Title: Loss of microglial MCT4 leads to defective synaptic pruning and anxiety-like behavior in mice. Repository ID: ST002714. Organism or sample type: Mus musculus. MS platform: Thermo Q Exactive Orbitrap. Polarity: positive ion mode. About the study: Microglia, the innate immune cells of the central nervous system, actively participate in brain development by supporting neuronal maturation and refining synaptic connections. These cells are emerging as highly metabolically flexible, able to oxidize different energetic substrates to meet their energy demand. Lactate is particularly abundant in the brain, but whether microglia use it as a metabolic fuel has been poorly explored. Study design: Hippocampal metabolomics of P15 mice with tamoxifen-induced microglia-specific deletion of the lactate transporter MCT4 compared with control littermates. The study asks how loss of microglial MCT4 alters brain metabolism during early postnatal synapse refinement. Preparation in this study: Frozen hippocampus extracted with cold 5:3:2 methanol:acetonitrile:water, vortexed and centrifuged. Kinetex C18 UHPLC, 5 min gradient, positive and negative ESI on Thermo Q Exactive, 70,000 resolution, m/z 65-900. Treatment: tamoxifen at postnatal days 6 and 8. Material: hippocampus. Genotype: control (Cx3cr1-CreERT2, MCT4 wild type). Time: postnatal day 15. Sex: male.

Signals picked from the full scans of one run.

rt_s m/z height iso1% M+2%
112 216.142 7.8e4 - -
112 132.035 6.9e4 - -
112 780.553 6.5e4 64 -
112 401.246 6.4e4 - -
112 480.309 5.6e4 - -
112 424.778 5.1e4 - -
112 179.070 4.6e4 - -
112 516.306 4.0e4 - -
112 444.764 3.5e4 - -
112 445.266 3.2e4 - -
112 768.590 2.6e4 - -
112 142.123 2.4e4 - -
112 391.285 2.4e4 - -
112 84.284 2.2e4 - -
112 197.154 2.0e4 - -
112 257.222 4.7e5 - -
112 754.537 1.3e5 - -
112 302.305 1.2e5 - -
112 184.074 7.6e4 - -
112 407.249 6.1e4 - -
112 300.290 5.0e4 - -
112 141.103 4.7e4 - -
112 769.558 4.3e4 - -
112 126.022 4.1e4 - -
112 95.044 3.4e4 - -
112 731.542 3.4e4 - -
112 580.361 3.1e4 - -
112 100.039 2.5e4 - -
112 84.731 2.3e4 - -
112 225.149 2.1e4 - -
113 428.771 3.9e4 - -
113 418.748 2.6e5 20 -
113 393.740 2.2e5 - -
113 526.293 1.4e5 34 -
113 832.585 1.4e5 - -
113 502.293 9.9e4 - -
113 525.375 9.5e4 - -
113 454.293 4.6e4 - -
113 132.056 3.7e4 - -
113 401.748 3.1e4 - -
113 718.575 2.9e4 - -
113 718.539 2.8e4 - -
113 87.062 2.4e4 - -
113 281.248 1.9e4 - -
113 95.060 1.7e5 - -
113 788.616 1.6e5 - -
113 406.747 1.1e5 - -
113 804.552 1.1e5 - -
113 756.553 1.0e5 60 -
113 84.619 9.6e4 - -
113 392.259 8.9e4 - -
113 570.283 8.1e4 - -
113 755.540 6.7e4 - -
113 768.554 6.6e4 - -
113 86.951 6.0e4 - -
113 81.393 5.8e4 - -
113 415.763 5.4e4 - -
113 530.324 5.2e4 - -
113 746.606 4.9e4 50 -
113 708.545 4.1e4 - -
113 794.568 3.7e4 68 -
113 796.584 3.5e4 - -
113 771.576 3.1e4 - -
113 420.256 2.7e4 - -
113 838.628 2.7e4 - -
113 772.583 2.5e4 - -
113 414.756 2.2e4 - -
113 769.593 2.1e4 - -
113 111.081 1.9e4 - -
113 105.954 1.8e4 - -
114 406.760 4.5e4 57 -
114 205.060 1.9e5 - -
114 127.016 1.7e5 - -
114 84.066 1.1e5 - -
114 594.377 3.4e4 - -
114 149.060 3.0e4 - -
114 89.841 1.9e4 - -
114 806.570 4.5e5 47 -
114 808.585 4.4e5 56 -
114 786.602 4.3e5 46 -
114 706.539 3.8e5 41 -
114 84.508 2.3e5 - -
114 729.591 2.1e5 39 -
114 834.601 1.7e5 45 -
114 731.606 1.3e5 54 18
114 232.137 9.8e4 - -
114 833.588 9.4e4 - -
114 200.165 8.7e4 - -
114 730.540 7.4e4 - -
114 836.615 7.3e4 - -
114 789.620 7.1e4 - -
114 610.336 6.4e4 - -
114 805.555 5.3e4 - -
114 431.249 5.3e4 - -
114 409.258 4.5e4 - -
114 90.065 4.3e4 - -
114 744.554 3.7e4 - -
114 752.559 3.6e4 - -
114 783.070 3.5e4 - -
114 746.569 3.5e4 51 -
114 372.244 3.4e4 - -
114 798.539 3.1e4 - -
114 704.523 3.1e4 - -
114 703.575 3.0e4 - -
114 503.296 2.9e4 - -
114 386.256 2.8e4 - -
114 81.505 2.6e4 - -
114 224.989 2.4e4 - -
114 90.177 2.1e4 - -
114 859.603 1.9e4 - -
114 744.590 1.9e4 - -
114 106.053 1.7e4 - -
115 337.237 2.9e4 - -
115 244.191 7.0e4 - -
115 207.124 3.3e4 - -
115 745.557 1.9e4 - -
115 66.034 8.2e3 - -
116 387.275 2.7e4 - -
116 211.133 1.2e4 - -
116 860.613 1.0e4 - -
116 301.293 9.8e3 - -
116 520.340 5.2e4 - -
116 68.993 5.0e4 - -
116 132.035 2.9e4 - -
117 385.754 8.1e3 - -
117 335.222 2.6e4 - -
117 428.374 1.4e4 - -
117 246.243 1.3e4 - -
117 333.335 8.3e3 - -
117 87.510 6.2e3 - -
118 84.508 1.9e5 - -
118 84.619 9.2e4 - -
118 86.951 5.6e4 - -
118 214.180 3.9e4 - -
118 773.529 1.5e4 - -
118 774.535 1.3e4 - -
118 719.577 1.0e4 - -
118 190.144 9.9e3 - -
118 111.522 9.8e3 - -
118 720.553 9.7e3 - -
118 634.408 8.7e3 - -
118 87.174 8.7e3 - -
118 766.575 8.6e3 - -
118 701.559 8.2e3 - -
118 89.953 7.8e3 - -
118 764.523 7.3e3 - -
118 774.601 7.1e3 - -
118 89.729 6.8e3 - -
118 751.573 6.5e3 - -
118 81.064 5.0e3 - -
118 374.212 5.6e4 36 -
118 760.642 1.9e4 - -
118 151.131 5.5e3 - -
118 426.358 6.8e4 23 -
118 331.248 4.5e4 - -
118 332.331 4.4e4 - -
118 295.227 4.2e4 - -
118 90.065 4.0e4 - -
118 482.324 3.0e4 - -
118 760.513 2.1e4 - -
118 81.617 1.8e4 - -
118 313.237 1.8e4 - -
118 814.629 1.6e4 - -
118 242.926 1.5e4 - -
118 813.054 1.3e4 - -
118 794.606 1.3e4 55 -
118 125.000 1.3e4 - -
118 704.578 1.3e4 - -
118 78.503 1.2e4 - -
118 737.579 1.1e4 - -
118 172.976 1.1e4 - -
118 800.549 9.9e3 - -
118 705.526 9.7e3 - -
118 839.634 9.6e3 - -
118 792.590 9.0e3 - -
118 353.230 8.9e3 - -
118 719.543 8.8e3 - -
118 772.525 8.7e3 - -
118 258.900 8.6e3 - -
118 173.079 8.0e3 - -
118 341.251 7.5e3 - -
118 760.676 7.5e3 - -
118 105.045 7.2e3 - -
118 105.954 6.8e3 - -
118 77.043 6.4e3 - -
118 856.582 6.0e3 - -
120 246.152 7.6e4 13 -
120 100.112 5.1e3 - -
120 815.634 4.6e3 - -
120 445.266 3.5e3 - -
120 862.629 3.4e3 - -
120 372.311 1.4e5 23 4
120 388.227 9.6e4 28 -
120 163.076 6.2e4 - -
120 261.110 3.7e4 - -
120 74.071 1.7e4 - -
120 87.062 1.5e4 - -
120 122.925 1.3e4 - -
120 136.022 1.2e4 - -
120 301.293 7.8e3 - -
